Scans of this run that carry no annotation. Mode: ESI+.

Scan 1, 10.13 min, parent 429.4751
mz[215.184]=100 mz[382.399]=28 mz[411.368]=18 mz[427.389]=13 mz[216.170]=12 mz[412.278]=11 mz[397.326]=10 mz[343.298]=9 mz[381.732]=7 mz[409.463]=7 mz[413.288]=6 mz[383.276]=6 mz[283.295]=6 mz[410.292]=5 mz[360.366]=5 mz[393.432]=5 mz[367.322]=4 mz[178.966]=4 mz[129.120]=4 mz[398.284]=3 mz[366.333]=3 mz[371.308]=3 mz[369.369]=2 mz[327.302]=2 mz[218.156]=2 mz[279.252]=2 mz[217.240]=2 mz[347.353]=2

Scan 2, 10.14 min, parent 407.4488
mz[360.378]=100 mz[361.374]=26 mz[239.240]=6 mz[405.355]=3 mz[362.432]=3 mz[257.202]=2 mz[301.328]=2 mz[177.190]=1

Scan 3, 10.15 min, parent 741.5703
mz[723.595]=100 mz[705.556]=39 mz[724.574]=36 mz[687.634]=21 mz[721.604]=19 mz[722.545]=16 mz[739.585]=12 mz[581.507]=11 mz[706.586]=11 mz[225.282]=10 mz[384.282]=10 mz[563.492]=10 mz[511.363]=10 mz[517.618]=8 mz[683.553]=8 mz[681.663]=7 mz[703.722]=7 mz[529.569]=7 mz[682.540]=7 mz[451.546]=7 mz[545.465]=6 mz[385.359]=6 mz[664.616]=6 mz[493.371]=6 mz[669.646]=6 mz[582.608]=6 mz[356.353]=5 mz[688.614]=5

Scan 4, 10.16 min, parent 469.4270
mz[450.798]=100 mz[449.509]=50 mz[451.485]=45 mz[452.249]=39 mz[467.466]=33 mz[433.323]=26 mz[363.132]=17 mz[407.344]=13 mz[219.264]=13 mz[432.335]=12 mz[397.344]=12 mz[429.468]=9 mz[453.384]=8 mz[409.443]=7 mz[319.349]=7 mz[435.453]=7 mz[329.213]=7 mz[410.873]=7 mz[341.730]=6 mz[301.211]=6 mz[431.346]=6 mz[282.746]=6 mz[311.304]=6 mz[424.378]=6 mz[349.247]=6 mz[206.895]=6 mz[363.969]=5 mz[368.259]=5

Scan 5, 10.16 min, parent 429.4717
mz[215.182]=100 mz[382.339]=38 mz[336.348]=18 mz[413.329]=14 mz[383.366]=13 mz[411.339]=12 mz[216.267]=11 mz[343.337]=10 mz[397.478]=10 mz[283.320]=9 mz[412.155]=9 mz[179.217]=7 mz[233.153]=5 mz[393.293]=5 mz[265.304]=5 mz[360.289]=4 mz[371.282]=4 mz[381.426]=4 mz[338.417]=3 mz[367.259]=3 mz[284.293]=3 mz[394.366]=3 mz[327.019]=3 mz[111.151]=3 mz[269.330]=3 mz[384.333]=2 mz[227.222]=2 mz[319.741]=2

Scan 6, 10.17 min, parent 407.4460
mz[360.366]=100 mz[361.438]=22 mz[239.232]=4 mz[133.135]=3 mz[405.475]=2 mz[301.241]=1 mz[89.125]=1 mz[257.230]=1

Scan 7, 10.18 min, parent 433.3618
mz[388.372]=100 mz[413.317]=54 mz[415.347]=51 mz[431.459]=45 mz[416.449]=31 mz[417.394]=29 mz[389.435]=27 mz[345.174]=27 mz[373.277]=19 mz[375.336]=18 mz[414.322]=16 mz[397.371]=13 mz[217.231]=12 mz[240.971]=11 mz[362.995]=11 mz[399.473]=11 mz[333.104]=11 mz[374.379]=10 mz[213.230]=10 mz[371.332]=9 mz[317.206]=9 mz[293.276]=8 mz[395.345]=8 mz[215.105]=8 mz[259.238]=8 mz[326.152]=7 mz[401.311]=7 mz[418.313]=7

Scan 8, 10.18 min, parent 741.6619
mz[723.648]=100 mz[724.583]=32 mz[705.614]=28 mz[722.808]=18 mz[721.668]=17 mz[687.628]=16 mz[581.658]=11 mz[706.627]=10 mz[225.212]=9 mz[384.167]=8 mz[739.706]=8 mz[703.616]=8 mz[683.614]=7 mz[688.610]=7 mz[563.613]=7 mz[511.448]=7 mz[529.523]=6 mz[517.418]=6 mz[455.235]=6 mz[649.702]=6 mz[704.678]=5 mz[669.725]=5 mz[207.244]=5 mz[356.374]=5 mz[493.560]=5 mz[545.657]=4 mz[682.640]=4 mz[624.775]=4

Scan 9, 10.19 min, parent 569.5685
mz[550.622]=100 mz[523.587]=90 mz[551.429]=53 mz[567.628]=52 mz[549.459]=43 mz[327.156]=30 mz[552.645]=30 mz[522.621]=24 mz[533.478]=24 mz[524.475]=24 mz[507.271]=20 mz[371.429]=16 mz[532.374]=14 mz[553.513]=14 mz[357.336]=14 mz[509.374]=13 mz[525.399]=12 mz[329.278]=11 mz[197.176]=10 mz[301.150]=10 mz[531.081]=9 mz[311.112]=9 mz[361.289]=8 mz[473.375]=8 mz[416.807]=8 mz[537.459]=7 mz[227.210]=7 mz[381.354]=7

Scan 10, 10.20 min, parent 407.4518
mz[360.414]=100 mz[361.434]=23 mz[405.489]=3 mz[239.271]=2

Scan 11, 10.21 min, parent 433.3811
mz[415.365]=100 mz[431.438]=48 mz[417.384]=40 mz[389.407]=35 mz[413.396]=35 mz[414.301]=28 mz[416.412]=21 mz[345.127]=21 mz[327.009]=19 mz[373.225]=18 mz[362.986]=17 mz[216.978]=14 mz[374.740]=13 mz[397.359]=12 mz[399.316]=12 mz[372.368]=11 mz[239.298]=10 mz[291.340]=10 mz[418.233]=9 mz[371.224]=9 mz[259.288]=8 mz[387.447]=8 mz[240.752]=8 mz[315.234]=8 mz[215.185]=7 mz[385.456]=7 mz[132.870]=6 mz[359.351]=6

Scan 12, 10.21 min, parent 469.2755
mz[451.329]=100 mz[450.547]=53 mz[315.108]=42 mz[449.422]=42 mz[452.454]=30 mz[467.429]=28 mz[363.290]=19 mz[283.201]=18 mz[407.464]=13 mz[219.168]=10 mz[433.380]=10 mz[321.225]=10 mz[435.156]=10 mz[408.365]=9 mz[305.243]=8 mz[341.241]=8 mz[421.292]=7 mz[369.329]=6 mz[431.195]=6 mz[235.079]=6 mz[397.404]=6 mz[404.917]=6 mz[323.204]=5 mz[319.378]=5 mz[251.250]=5 mz[267.248]=4 mz[370.416]=4 mz[227.112]=4

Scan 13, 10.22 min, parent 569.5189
mz[550.501]=100 mz[551.469]=79 mz[523.505]=62 mz[549.559]=56 mz[567.634]=51 mz[327.271]=38 mz[552.572]=36 mz[522.832]=36 mz[329.377]=23 mz[532.470]=22 mz[371.333]=21 mz[509.379]=21 mz[507.251]=19 mz[535.424]=18 mz[133.176]=17 mz[508.324]=16 mz[283.194]=16 mz[533.421]=16 mz[421.345]=16 mz[524.345]=14 mz[328.350]=14 mz[461.948]=13 mz[435.306]=12 mz[411.370]=12 mz[201.225]=12 mz[553.379]=11 mz[525.404]=10 mz[223.191]=10

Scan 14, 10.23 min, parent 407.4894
mz[360.374]=100 mz[361.412]=26 mz[362.389]=4 mz[405.389]=3 mz[239.241]=3

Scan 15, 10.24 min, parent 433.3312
mz[415.265]=100 mz[388.472]=79 mz[413.332]=43 mz[431.424]=38 mz[417.300]=36 mz[345.167]=32 mz[416.251]=28 mz[389.276]=28 mz[371.316]=20 mz[418.235]=17 mz[326.929]=16 mz[328.195]=14 mz[240.899]=14 mz[373.200]=13 mz[397.363]=11 mz[155.118]=11 mz[399.300]=11 mz[362.821]=10 mz[210.223]=9 mz[395.373]=9 mz[414.185]=8 mz[375.260]=8 mz[177.079]=8 mz[376.092]=7 mz[259.205]=7 mz[303.357]=7 mz[287.137]=7 mz[398.390]=6

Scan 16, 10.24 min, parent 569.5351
mz[523.438]=100 mz[550.513]=78 mz[551.419]=61 mz[567.463]=49 mz[549.458]=38 mz[553.376]=30 mz[524.501]=30 mz[327.319]=21 mz[533.434]=21 mz[552.394]=15 mz[384.878]=15 mz[371.390]=14 mz[197.236]=13 mz[176.938]=13 mz[510.583]=12 mz[532.586]=12 mz[355.133]=12 mz[509.318]=11 mz[535.456]=11 mz[508.338]=9 mz[223.174]=9 mz[507.281]=9 mz[534.113]=9 mz[239.276]=9 mz[251.312]=8 mz[531.728]=7 mz[530.903]=7 mz[395.319]=7

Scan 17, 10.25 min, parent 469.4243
mz[451.323]=100 mz[450.518]=43 mz[449.480]=39 mz[452.349]=27 mz[363.268]=19 mz[467.457]=19 mz[433.359]=16 mz[453.296]=14 mz[407.300]=14 mz[313.368]=8 mz[411.435]=7 mz[309.241]=6 mz[321.267]=6 mz[350.241]=6 mz[165.082]=6 mz[131.141]=6 mz[299.149]=5 mz[399.342]=5 mz[270.289]=5 mz[395.220]=5 mz[390.393]=5 mz[285.070]=5 mz[429.712]=5 mz[236.984]=5 mz[332.365]=4 mz[410.425]=4 mz[371.389]=4 mz[435.410]=4

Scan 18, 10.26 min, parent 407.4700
mz[360.361]=100 mz[362.375]=3 mz[133.114]=2 mz[405.260]=2 mz[239.288]=2

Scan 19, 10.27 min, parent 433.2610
mz[388.447]=100 mz[415.266]=72 mz[413.313]=72 mz[431.493]=51 mz[373.347]=41 mz[417.358]=37 mz[345.166]=33 mz[414.418]=29 mz[416.487]=25 mz[387.717]=24 mz[389.210]=21 mz[375.358]=18 mz[327.266]=17 mz[363.050]=17 mz[374.395]=13 mz[399.259]=11 mz[259.251]=10 mz[155.175]=10 mz[240.958]=9 mz[371.319]=9 mz[175.207]=9 mz[217.100]=9 mz[385.458]=8 mz[403.470]=7 mz[216.155]=7 mz[398.231]=7 mz[215.224]=7 mz[219.199]=6

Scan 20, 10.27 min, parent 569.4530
mz[550.528]=100 mz[523.425]=92 mz[551.477]=92 mz[567.450]=61 mz[549.618]=49 mz[553.452]=41 mz[533.377]=38 mz[522.569]=33 mz[524.441]=32 mz[531.484]=32 mz[327.314]=28 mz[525.360]=28 mz[532.408]=25 mz[552.347]=22 mz[371.419]=21 mz[283.352]=20 mz[285.223]=20 mz[508.332]=19 mz[431.096]=17 mz[311.378]=14 mz[512.754]=12 mz[313.108]=12 mz[507.247]=12 mz[510.423]=12 mz[264.973]=12 mz[220.909]=11 mz[197.107]=11 mz[356.263]=10

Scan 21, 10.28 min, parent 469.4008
mz[451.335]=100 mz[450.478]=94 mz[467.408]=84 mz[449.296]=69 mz[452.365]=68 mz[315.324]=55 mz[407.348]=26 mz[427.137]=24 mz[431.490]=21 mz[267.119]=21 mz[453.472]=18 mz[411.428]=18 mz[219.162]=17 mz[433.345]=17 mz[435.271]=16 mz[363.282]=16 mz[434.470]=16 mz[291.230]=14 mz[241.244]=13 mz[199.222]=12 mz[233.128]=11 mz[297.194]=9 mz[195.105]=9 mz[425.670]=8 mz[355.206]=8 mz[397.315]=8 mz[293.288]=8 mz[409.476]=8

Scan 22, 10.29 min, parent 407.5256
mz[360.414]=100 mz[405.390]=3 mz[239.287]=2 mz[133.156]=2

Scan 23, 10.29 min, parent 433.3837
mz[415.459]=100 mz[431.385]=89 mz[413.331]=68 mz[373.305]=52 mz[345.223]=48 mz[417.368]=42 mz[327.019]=41 mz[371.286]=35 mz[399.287]=27 mz[397.425]=24 mz[418.358]=21 mz[241.184]=20 mz[155.136]=19 mz[239.297]=16 mz[259.239]=16 mz[374.403]=15 mz[365.203]=14 mz[357.398]=14 mz[362.809]=13 mz[299.294]=13 mz[391.184]=13 mz[377.383]=13 mz[372.243]=13 mz[235.297]=12 mz[215.256]=11 mz[337.205]=11 mz[251.200]=11 mz[319.292]=10

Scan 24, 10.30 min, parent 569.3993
mz[569.407]=100 mz[550.454]=16 mz[551.414]=15 mz[523.362]=14 mz[549.407]=11 mz[533.199]=7 mz[567.422]=6 mz[552.670]=5 mz[327.248]=4 mz[371.269]=4 mz[507.372]=4 mz[524.432]=3 mz[283.354]=3 mz[522.344]=3 mz[197.182]=2 mz[311.288]=2 mz[531.359]=2 mz[251.119]=2 mz[553.536]=2 mz[355.305]=2 mz[509.349]=2 mz[558.440]=2 mz[508.326]=2 mz[515.339]=2 mz[340.797]=2 mz[461.332]=2 mz[369.312]=2 mz[321.149]=2

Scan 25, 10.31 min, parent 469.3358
mz[451.284]=100 mz[449.285]=64 mz[450.404]=40 mz[467.416]=37 mz[452.427]=27 mz[407.309]=25 mz[315.276]=19 mz[433.248]=19 mz[431.191]=15 mz[283.156]=14 mz[423.407]=13 mz[453.261]=12 mz[368.449]=11 mz[313.386]=10 mz[237.084]=10 mz[267.287]=9 mz[398.754]=9 mz[219.052]=8 mz[397.351]=8 mz[411.288]=7 mz[424.361]=6 mz[409.473]=6 mz[253.307]=6 mz[434.494]=6 mz[227.214]=6 mz[155.194]=5 mz[183.184]=5 mz[316.265]=5

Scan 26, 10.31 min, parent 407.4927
mz[360.407]=100 mz[361.437]=23 mz[405.400]=2 mz[239.292]=1

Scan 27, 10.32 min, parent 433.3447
mz[415.357]=100 mz[431.281]=67 mz[345.122]=63 mz[413.317]=61 mz[417.404]=59 mz[389.382]=43 mz[397.216]=29 mz[416.466]=26 mz[326.819]=22 mz[374.449]=20 mz[399.392]=20 mz[155.156]=17 mz[241.062]=16 mz[363.094]=14 mz[346.314]=14 mz[328.030]=13 mz[219.210]=13 mz[259.282]=12 mz[403.423]=11 mz[341.137]=11 mz[351.118]=10 mz[395.206]=10 mz[215.122]=9 mz[305.321]=9 mz[206.941]=9 mz[242.944]=9 mz[283.260]=8 mz[375.305]=7

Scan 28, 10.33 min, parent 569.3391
mz[550.587]=100 mz[523.540]=79 mz[567.526]=77 mz[551.423]=75 mz[549.497]=67 mz[552.564]=28 mz[531.415]=26 mz[508.402]=26 mz[524.580]=24 mz[522.574]=23 mz[507.173]=22 mz[371.364]=20 mz[327.370]=20 mz[479.034]=20 mz[525.607]=18 mz[309.269]=17 mz[532.657]=15 mz[491.400]=14 mz[357.385]=13 mz[321.177]=12 mz[457.334]=11 mz[509.530]=11 mz[283.053]=11 mz[355.284]=11 mz[197.210]=10 mz[511.455]=9 mz[337.384]=9 mz[313.298]=9

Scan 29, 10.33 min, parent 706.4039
mz[689.187]=100 mz[690.177]=32 mz[603.221]=23 mz[498.919]=22 mz[585.052]=21 mz[671.143]=19 mz[431.135]=17 mz[517.199]=16 mz[326.913]=15 mz[412.822]=14 mz[345.260]=13 mz[686.964]=8 mz[584.387]=8 mz[604.322]=8 mz[585.963]=6 mz[241.130]=6 mz[499.963]=5 mz[413.826]=4 mz[704.344]=4 mz[498.217]=4 mz[672.030]=3 mz[155.149]=3 mz[518.293]=3 mz[321.199]=3 mz[687.663]=3 mz[259.033]=3 mz[432.211]=3 mz[670.331]=2

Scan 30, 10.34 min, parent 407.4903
mz[360.373]=100 mz[361.372]=25 mz[362.414]=3 mz[405.421]=2 mz[239.210]=1

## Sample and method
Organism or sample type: Halococcoides cellulosivorans
Acquired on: LTQ XL
Setting: hypersaline lake isolate
Material: archaeal biomass lipid extract
Project: Lipidome of archaea From Hypersaline Lakes2
